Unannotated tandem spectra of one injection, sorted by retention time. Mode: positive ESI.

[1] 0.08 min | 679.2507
337.105 (I=5737) 338.109 (I=1140) 365.136 (I=10000) 366.140 (I=2118) 367.141 (I=325)

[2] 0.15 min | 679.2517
337.105 (I=5352) 338.109 (I=914) 339.113 (I=212) 365.137 (I=10000) 366.140 (I=2377) 367.148 (I=314) 391.087 (I=342)

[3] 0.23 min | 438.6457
126.055 (I=1866) 138.055 (I=10000) 143.019 (I=970) 144.066 (I=2896) 161.029 (I=1772) 168.066 (I=3103) 173.031 (I=1155) 185.030 (I=1086) 186.076 (I=2162) 187.044 (I=1567) 203.040 (I=1285) 204.087 (I=2861) 245.051 (I=4792) 246.053 (I=1181) 263.061 (I=4893) 264.063 (I=1250) 305.072 (I=1578) 366.142 (I=1139)

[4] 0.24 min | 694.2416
126.055 (I=1532) 138.055 (I=2783) 144.066 (I=1097) 168.065 (I=1537) 186.076 (I=2947) 204.087 (I=5781) 261.028 (I=542) 279.038 (I=1448) 321.050 (I=733) 365.106 (I=947) 366.141 (I=1697) 374.107 (I=1825) 388.110 (I=1021) 447.139 (I=699) 511.164 (I=10000) 512.167 (I=2417) 513.170 (I=772) 610.186 (I=641)

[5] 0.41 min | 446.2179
86.097 (I=5640) 105.036 (I=399) 132.102 (I=10000) 133.105 (I=1265) 138.055 (I=931) 149.060 (I=1925) 168.067 (I=601) 177.007 (I=532) 186.076 (I=429) 204.088 (I=367) 207.020 (I=300) 233.079 (I=2622) 234.081 (I=432) 261.027 (I=541) 279.040 (I=2179) 297.052 (I=469) 321.053 (I=423) 366.147 (I=396)

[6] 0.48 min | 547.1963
233.078 (I=1200) 234.083 (I=210) 337.105 (I=10000) 338.110 (I=1682) 339.109 (I=293)

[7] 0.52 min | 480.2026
120.081 (I=10000) 121.084 (I=762) 131.050 (I=613) 149.059 (I=1431) 166.086 (I=8149) 167.089 (I=889) 407.061 (I=301)

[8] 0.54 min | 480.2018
107.049 (I=450) 120.082 (I=10000) 121.083 (I=1478) 131.050 (I=536) 149.060 (I=1621) 166.087 (I=9165) 167.089 (I=775) 407.050 (I=406)

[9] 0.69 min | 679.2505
337.105 (I=4878) 338.108 (I=796) 365.136 (I=10000) 366.140 (I=1802) 367.144 (I=324)

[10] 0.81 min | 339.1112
105.034 (I=3538) 149.058 (I=481) 163.076 (I=2423) 215.025 (I=800) 337.106 (I=10000)

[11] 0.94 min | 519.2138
146.061 (I=1510) 159.094 (I=607) 170.055 (I=268) 188.071 (I=10000) 189.074 (I=1201) 205.097 (I=2131) 206.099 (I=355) 283.028 (I=266) 337.107 (I=430)

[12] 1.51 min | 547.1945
233.078 (I=1292) 234.082 (I=254) 337.106 (I=10000) 338.110 (I=2104) 339.112 (I=218)

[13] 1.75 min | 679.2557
337.106 (I=5371) 338.109 (I=944) 365.138 (I=10000) 366.142 (I=1990) 367.139 (I=300) 391.089 (I=232)

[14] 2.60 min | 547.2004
233.080 (I=1390) 337.107 (I=10000) 338.111 (I=1805)

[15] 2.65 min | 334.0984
105.035 (I=3018) 106.038 (I=246) 149.061 (I=10000) 150.064 (I=1116) 197.014 (I=336) 215.025 (I=322)

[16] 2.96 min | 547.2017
233.080 (I=1552) 337.108 (I=10000) 338.111 (I=2474) 339.113 (I=309)

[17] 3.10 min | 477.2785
89.060 (I=6982) 120.082 (I=1241) 133.088 (I=10000) 134.088 (I=989) 149.063 (I=817) 177.112 (I=3813) 233.077 (I=1009) 265.138 (I=989) 267.157 (I=848) 415.258 (I=807) 427.741 (I=948) 459.284 (I=1826)

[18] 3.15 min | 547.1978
233.081 (I=1458) 337.108 (I=10000) 338.112 (I=1656) 339.112 (I=247)

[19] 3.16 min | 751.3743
126.056 (I=2018) 138.056 (I=10000) 139.059 (I=566) 144.067 (I=1180) 168.066 (I=4634) 169.070 (I=609) 186.078 (I=3589) 187.082 (I=646) 199.109 (I=1238) 204.088 (I=5220) 205.090 (I=688) 284.199 (I=576) 294.184 (I=844) 312.196 (I=1127) 366.142 (I=3640) 520.352 (I=657) 545.301 (I=7881) 546.298 (I=2301)

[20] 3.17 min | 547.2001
233.080 (I=1268) 337.108 (I=10000) 338.111 (I=2063)

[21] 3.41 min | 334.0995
105.035 (I=3440) 149.061 (I=10000) 150.064 (I=1300) 197.012 (I=279) 215.024 (I=389)

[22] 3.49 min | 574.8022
86.098 (I=759) 149.060 (I=334) 167.073 (I=779) 233.080 (I=698) 261.110 (I=3950) 262.120 (I=468) 285.072 (I=414) 337.108 (I=9956) 338.112 (I=1370) 365.139 (I=10000) 366.145 (I=2086) 367.143 (I=453)

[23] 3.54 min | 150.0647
77.040 (I=1793) 95.050 (I=4336) 96.054 (I=396) 105.037 (I=10000) 106.039 (I=799)

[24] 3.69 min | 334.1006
105.035 (I=2939) 149.062 (I=10000) 150.065 (I=1349) 179.005 (I=269) 197.014 (I=529) 215.025 (I=750) 230.071 (I=583) 267.057 (I=260) 285.068 (I=418)

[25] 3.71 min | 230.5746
77.040 (I=861) 95.051 (I=1088) 105.035 (I=10000) 106.039 (I=859) 117.003 (I=346) 119.003 (I=296) 145.019 (I=302) 149.062 (I=4614) 150.064 (I=750) 160.993 (I=1476) 163.030 (I=741) 179.004 (I=3643) 180.008 (I=371) 181.042 (I=402) 197.015 (I=7261) 198.019 (I=450) 215.025 (I=9648) 216.028 (I=944)

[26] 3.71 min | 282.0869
95.048 (I=961) 105.035 (I=8809) 149.061 (I=2544) 150.069 (I=652) 160.992 (I=2888) 163.030 (I=798) 165.076 (I=833) 179.003 (I=4609) 197.014 (I=6035) 215.026 (I=10000) 216.032 (I=454) 233.037 (I=873) 267.057 (I=762)

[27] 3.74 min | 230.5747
77.041 (I=804) 95.051 (I=1493) 105.035 (I=10000) 106.039 (I=875) 117.002 (I=309) 137.015 (I=247) 145.018 (I=323) 149.061 (I=3943) 150.065 (I=638) 160.993 (I=1146) 163.029 (I=457) 179.004 (I=3855) 180.007 (I=221) 181.040 (I=437) 197.015 (I=5024) 198.018 (I=453) 215.025 (I=7505) 216.029 (I=910)

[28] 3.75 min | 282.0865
95.049 (I=906) 105.035 (I=5894) 106.038 (I=745) 145.021 (I=616) 149.060 (I=1838) 160.994 (I=1238) 163.030 (I=563) 179.004 (I=4031) 197.015 (I=5771) 215.026 (I=10000) 219.014 (I=648) 233.034 (I=407) 267.055 (I=750)

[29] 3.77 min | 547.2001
233.081 (I=1215) 234.086 (I=226) 337.109 (I=10000) 338.112 (I=1980)

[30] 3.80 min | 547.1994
233.082 (I=1461) 337.108 (I=10000) 338.111 (I=2075) 339.118 (I=202)

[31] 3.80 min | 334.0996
105.035 (I=2593) 106.038 (I=365) 149.062 (I=10000) 150.064 (I=1333) 179.004 (I=299) 197.014 (I=352) 215.025 (I=573)

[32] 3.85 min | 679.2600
337.108 (I=5532) 338.111 (I=874) 365.141 (I=10000) 366.143 (I=2274) 367.147 (I=339) 391.096 (I=205)

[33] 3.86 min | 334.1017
105.035 (I=3362) 106.038 (I=261) 149.062 (I=10000) 150.065 (I=1150) 197.013 (I=456) 215.026 (I=484)

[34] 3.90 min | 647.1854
149.062 (I=410) 333.066 (I=3723) 334.069 (I=637) 335.065 (I=300) 337.109 (I=10000) 338.111 (I=1356)

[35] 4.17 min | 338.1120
105.037 (I=3703) 163.075 (I=2500) 197.013 (I=2523) 215.023 (I=3724) 267.057 (I=2666) 338.114 (I=10000)

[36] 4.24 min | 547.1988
233.081 (I=1301) 234.085 (I=235) 337.109 (I=10000) 338.112 (I=2291)

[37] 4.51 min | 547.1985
233.081 (I=1567) 234.084 (I=212) 337.108 (I=10000) 338.113 (I=2141) 339.114 (I=344)

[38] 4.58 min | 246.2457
70.067 (I=426) 88.076 (I=897) 105.036 (I=738) 106.088 (I=1124) 179.005 (I=698) 197.012 (I=803) 215.025 (I=1238) 228.234 (I=1094) 246.247 (I=10000)

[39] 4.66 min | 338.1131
105.035 (I=2568) 149.062 (I=2000) 150.988 (I=3591) 197.015 (I=4615) 209.032 (I=2478) 215.027 (I=5320) 216.031 (I=1727) 219.178 (I=1774) 338.114 (I=10000)

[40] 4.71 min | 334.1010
105.035 (I=2996) 106.040 (I=340) 149.062 (I=10000) 150.066 (I=906) 197.014 (I=269) 215.025 (I=309)

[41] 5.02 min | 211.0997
77.042 (I=706) 95.052 (I=1255) 105.035 (I=10000) 106.037 (I=327) 149.061 (I=3491)

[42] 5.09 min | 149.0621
77.041 (I=1904) 95.050 (I=3259) 105.037 (I=10000) 106.040 (I=1321) 149.059 (I=879)

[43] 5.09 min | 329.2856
84.083 (I=1019) 105.036 (I=3240) 109.106 (I=218) 129.104 (I=819) 130.089 (I=889) 147.117 (I=255) 149.062 (I=10000) 150.066 (I=344) 197.012 (I=247) 215.028 (I=255) 247.088 (I=210)

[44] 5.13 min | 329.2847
105.035 (I=2308) 121.031 (I=2700) 122.034 (I=271) 130.090 (I=265) 149.062 (I=10000) 150.065 (I=434) 165.058 (I=2808) 166.062 (I=240) 197.017 (I=286) 215.029 (I=316)

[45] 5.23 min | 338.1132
105.034 (I=2539) 197.017 (I=2691) 215.024 (I=7268) 338.112 (I=10000)

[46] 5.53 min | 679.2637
337.110 (I=5044) 338.114 (I=992) 365.143 (I=10000) 366.147 (I=2312) 367.147 (I=389) 391.093 (I=246)

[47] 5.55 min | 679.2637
337.111 (I=4722) 338.115 (I=788) 365.143 (I=10000) 366.148 (I=2096) 367.147 (I=291)

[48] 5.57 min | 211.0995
95.053 (I=1175) 105.036 (I=10000) 106.040 (I=526) 149.061 (I=3779) 150.065 (I=516)

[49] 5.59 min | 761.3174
299.145 (I=10000) 300.148 (I=1887) 301.152 (I=206) 475.178 (I=4565) 476.181 (I=1489) 477.180 (I=241)

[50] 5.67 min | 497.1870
197.019 (I=336) 233.082 (I=2168) 267.056 (I=490) 285.069 (I=473) 381.098 (I=1407) 382.102 (I=534) 407.065 (I=367) 497.186 (I=10000)

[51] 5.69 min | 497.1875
105.036 (I=251) 197.016 (I=265) 215.027 (I=698) 233.082 (I=3130) 234.085 (I=433) 277.074 (I=273) 285.071 (I=518) 305.109 (I=225) 381.099 (I=3049) 382.100 (I=846) 497.189 (I=10000)

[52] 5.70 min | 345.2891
85.030 (I=10000) 86.035 (I=445) 95.052 (I=201) 95.088 (I=328) 105.035 (I=5938) 106.037 (I=343) 109.104 (I=280) 144.105 (I=1582) 163.078 (I=4888) 164.081 (I=479) 183.179 (I=464) 184.181 (I=203) 197.017 (I=326) 215.027 (I=294) 285.211 (I=1415) 286.215 (I=326) 345.287 (I=906)

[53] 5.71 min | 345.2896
85.031 (I=10000) 86.033 (I=518) 95.090 (I=336) 105.036 (I=7725) 106.038 (I=834) 144.104 (I=1003) 149.063 (I=486) 163.078 (I=5938) 164.081 (I=823) 165.083 (I=269) 183.177 (I=275) 197.015 (I=332) 215.027 (I=592) 267.058 (I=225) 285.211 (I=1327) 286.211 (I=334) 345.285 (I=806)

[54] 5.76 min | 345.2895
85.031 (I=1135) 95.050 (I=309) 105.036 (I=10000) 106.039 (I=916) 144.102 (I=366) 149.063 (I=362) 160.993 (I=373) 163.079 (I=9355) 164.083 (I=611) 197.012 (I=482) 215.026 (I=1210) 285.071 (I=399)

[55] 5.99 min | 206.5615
56.968 (I=414) 77.040 (I=1333) 95.051 (I=1991) 96.056 (I=368) 105.036 (I=10000) 106.041 (I=750) 117.000 (I=464) 150.989 (I=929) 160.995 (I=2059) 179.005 (I=4226) 180.008 (I=598) 197.016 (I=7930)

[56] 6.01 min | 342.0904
77.042 (I=400) 95.051 (I=736) 105.036 (I=10000) 106.040 (I=844) 149.063 (I=5239) 150.067 (I=602) 150.987 (I=1967) 163.080 (I=873) 168.998 (I=804) 177.004 (I=421) 194.978 (I=409) 195.014 (I=1010) 212.989 (I=1686) 220.994 (I=435) 231.000 (I=549) 239.005 (I=1862) 265.018 (I=541) 283.033 (I=1841)

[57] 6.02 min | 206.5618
56.967 (I=313) 77.041 (I=1770) 95.052 (I=2109) 105.036 (I=10000) 106.039 (I=495) 117.002 (I=280) 150.986 (I=1366) 160.995 (I=2255) 165.996 (I=415) 168.996 (I=426) 179.006 (I=3064) 181.004 (I=299) 197.016 (I=8076) 198.020 (I=506) 201.009 (I=324)

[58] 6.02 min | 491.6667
105.036 (I=4041) 106.039 (I=314) 149.063 (I=6440) 150.066 (I=743) 179.006 (I=392) 197.016 (I=709) 215.028 (I=1078) 267.060 (I=662) 273.083 (I=252) 285.070 (I=913) 334.104 (I=10000) 335.106 (I=1234) 345.072 (I=378) 371.088 (I=1262) 372.091 (I=270) 389.099 (I=935) 475.117 (I=3022) 476.120 (I=925)

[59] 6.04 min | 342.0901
77.041 (I=432) 95.051 (I=583) 105.036 (I=10000) 106.040 (I=641) 149.063 (I=5747) 150.067 (I=521) 150.987 (I=1740) 163.079 (I=1238) 168.997 (I=878) 177.004 (I=441) 194.978 (I=358) 195.014 (I=977) 212.989 (I=1281) 220.994 (I=286) 231.001 (I=486) 239.006 (I=1698) 265.019 (I=453) 283.032 (I=1628)

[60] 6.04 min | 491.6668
105.036 (I=4412) 106.040 (I=298) 149.063 (I=6548) 150.066 (I=740) 179.006 (I=399) 197.016 (I=771) 215.027 (I=1169) 267.060 (I=697) 273.083 (I=283) 285.070 (I=946) 334.104 (I=10000) 335.107 (I=1262) 345.072 (I=372) 371.089 (I=1377) 372.092 (I=268) 389.099 (I=960) 475.117 (I=2944) 476.120 (I=880)

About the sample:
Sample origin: Homo sapiens
Acquired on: maXis
Preparation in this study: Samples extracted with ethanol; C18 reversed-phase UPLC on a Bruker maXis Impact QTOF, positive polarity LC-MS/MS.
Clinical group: healthy late preterm infant
Method: C18 RP-UPLC maXis Impact positive mode
Material: feces
MassIVE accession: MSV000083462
